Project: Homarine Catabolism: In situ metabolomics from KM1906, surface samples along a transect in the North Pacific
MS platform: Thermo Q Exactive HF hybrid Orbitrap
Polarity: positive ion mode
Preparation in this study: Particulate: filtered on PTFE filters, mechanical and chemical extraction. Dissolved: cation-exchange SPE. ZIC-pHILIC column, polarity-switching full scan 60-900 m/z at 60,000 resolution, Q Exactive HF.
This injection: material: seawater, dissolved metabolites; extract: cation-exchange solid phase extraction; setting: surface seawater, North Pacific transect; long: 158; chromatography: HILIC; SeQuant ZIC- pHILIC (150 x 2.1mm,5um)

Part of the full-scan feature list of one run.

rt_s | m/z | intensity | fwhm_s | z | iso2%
454 | 198.149 | 1.9e4 | 47 | - | -
455 | 142.061 | 1.8e4 | 15 | - | -
456 | 141.091 | 1.9e4 | 46 | - | -
457 | 130.050 | 4.7e4 | 32 | - | -
457 | 168.063 | 2.8e4 | 7 | - | -
457 | 338.870 | 2.2e4 | 9 | - | -
457 | 188.128 | 2.2e4 | 60 | - | -
457 | 116.053 | 2.0e4 | 20 | - | -
457 | 425.267 | 2.0e4 | 13 | - | -
457 | 204.123 | 1.9e4 | 15 | - | -
458 | 135.055 | 5.2e4 | 22 | - | -
458 | 148.112 | 2.3e4 | 151 | - | -
458 | 124.039 | 2.3e4 | 9 | - | -
458 | 112.040 | 7.6e4 | 13 | - | -
458 | 98.090 | 2.8e4 | 6 | - | -
458 | 280.163 | 1.8e4 | 7 | - | -
458 | 155.118 | 1.7e4 | 48 | - | -
458 | 185.117 | 1.5e4 | 7 | - | -
458 | 114.055 | 1.4e4 | 8 | - | -
459 | 262.144 | 2.1e4 | 9 | - | -
459 | 352.909 | 1.9e4 | 8 | - | -
459 | 243.055 | 1.7e4 | 27 | - | -
459 | 318.028 | 1.6e4 | 11 | - | -
459 | 126.128 | 1.6e4 | 12 | - | -
459 | 78.956 | 1.6e4 | 24 | - | -
459 | 132.121 | 1.4e4 | 14 | - | -
460 | 127.050 | 6.4e4 | 23 | - | -
460 | 191.139 | 3.7e4 | 20 | - | -
460 | 109.040 | 2.7e4 | 22 | - | -
460 | 340.348 | 1.9e4 | 23 | - | -
460 | 113.046 | 1.7e4 | 26 | - | -
460 | 288.253 | 1.6e4 | 7 | - | -
460 | 170.118 | 1.5e4 | 5 | - | -
461 | 136.022 | 6.7e4 | 32 | - | -
461 | 151.097 | 2.2e4 | 42 | - | -
461 | 110.060 | 2.1e4 | 53 | - | -
461 | 234.134 | 2.0e4 | 12 | - | -
461 | 166.975 | 1.8e4 | 22 | - | -
461 | 166.107 | 1.8e4 | 8 | - | -
462 | 126.075 | 1.5e4 | 17 | - | -
463 | 430.024 | 2.1e4 | 15 | - | -
463 | 133.105 | 1.8e4 | 51 | - | -
464 | 143.107 | 1.8e4 | 36 | - | -
465 | 115.046 | 7.8e4 | 22 | - | -
465 | 100.051 | 3.2e4 | 27 | - | -
465 | 256.059 | 2.6e4 | 40 | - | -
465 | 475.893 | 2.4e4 | 15 | - | -
465 | 314.147 | 2.3e4 | 9 | - | -
465 | 89.060 | 1.6e4 | 16 | - | -
465 | 222.112 | 1.6e4 | 14 | - | -
465 | 188.948 | 1.4e4 | 16 | - | -
466 | 378.862 | 2.0e4 | 32 | - | -
466 | 279.903 | 2.0e4 | 14 | - | -
466 | 82.066 | 1.9e4 | 34 | - | -
466 | 708.511 | 1.9e4 | 51 | - | -
467 | 137.046 | 2.6e4 | 24 | - | -
467 | 117.102 | 2.0e4 | 29 | - | -
468 | 144.081 | 1.9e4 | 17 | - | -
468 | 114.055 | 1.7e4 | 8 | - | -
468 | 230.085 | 1.7e4 | 8 | - | -
469 | 167.056 | 2.6e4 | 26 | - | -
469 | 273.076 | 1.6e4 | 8 | - | -
470 | 138.136 | 5.1e4 | 23 | - | -
470 | 142.080 | 3.9e4 | 7 | - | -
470 | 154.086 | 2.1e4 | 34 | - | -
470 | 261.144 | 1.9e4 | 36 | - | -
470 | 176.092 | 1.9e4 | 20 | - | -
470 | 216.159 | 1.8e4 | 13 | - | -
471 | 86.035 | 2.6e4 | 19 | - | -
471 | 397.916 | 2.2e4 | 54 | - | -
471 | 126.053 | 1.9e4 | 31 | - | -
471 | 291.070 | 1.8e4 | 9 | - | -
471 | 170.154 | 1.8e4 | 52 | - | -
471 | 416.373 | 1.6e4 | 9 | - | -
472 | 456.883 | 1.7e4 | 17 | - | -
472 | 145.097 | 1.6e4 | 20 | - | -
473 | 93.138 | 4.9e4 | 22 | - | -
473 | 209.119 | 2.3e4 | 15 | - | -
473 | 252.080 | 2.1e4 | 16 | - | -
473 | 352.909 | 1.7e4 | 17 | - | -
473 | 198.128 | 1.7e4 | 47 | - | -
474 | 319.055 | 1.6e4 | 22 | - | -
475 | 141.034 | 3.3e4 | 21 | - | -
475 | 168.158 | 2.1e4 | 58 | - | -
475 | 211.096 | 2.0e4 | 33 | - | -
475 | 402.884 | 1.7e4 | 24 | - | -
476 | 316.188 | 3.3e4 | 30 | - | -
476 | 128.143 | 1.6e4 | 44 | - | -
477 | 117.139 | 2.6e4 | 35 | - | -
477 | 141.983 | 2.2e4 | 48 | - | -
478 | 230.098 | 2.3e4 | 21 | - | -
478 | 243.207 | 2.0e4 | 56 | - | -
478 | 200.071 | 1.8e4 | 7 | - | -
478 | 209.154 | 1.8e4 | 15 | - | -
478 | 234.134 | 1.7e4 | 20 | - | -
478 | 192.138 | 1.5e4 | 15 | - | -
478 | 161.092 | 1.5e4 | 23 | - | -
479 | 242.223 | 2.1e4 | 13 | - | -
479 | 136.062 | 1.9e4 | 36 | - | -
479 | 73.040 | 1.5e4 | 17 | - | -
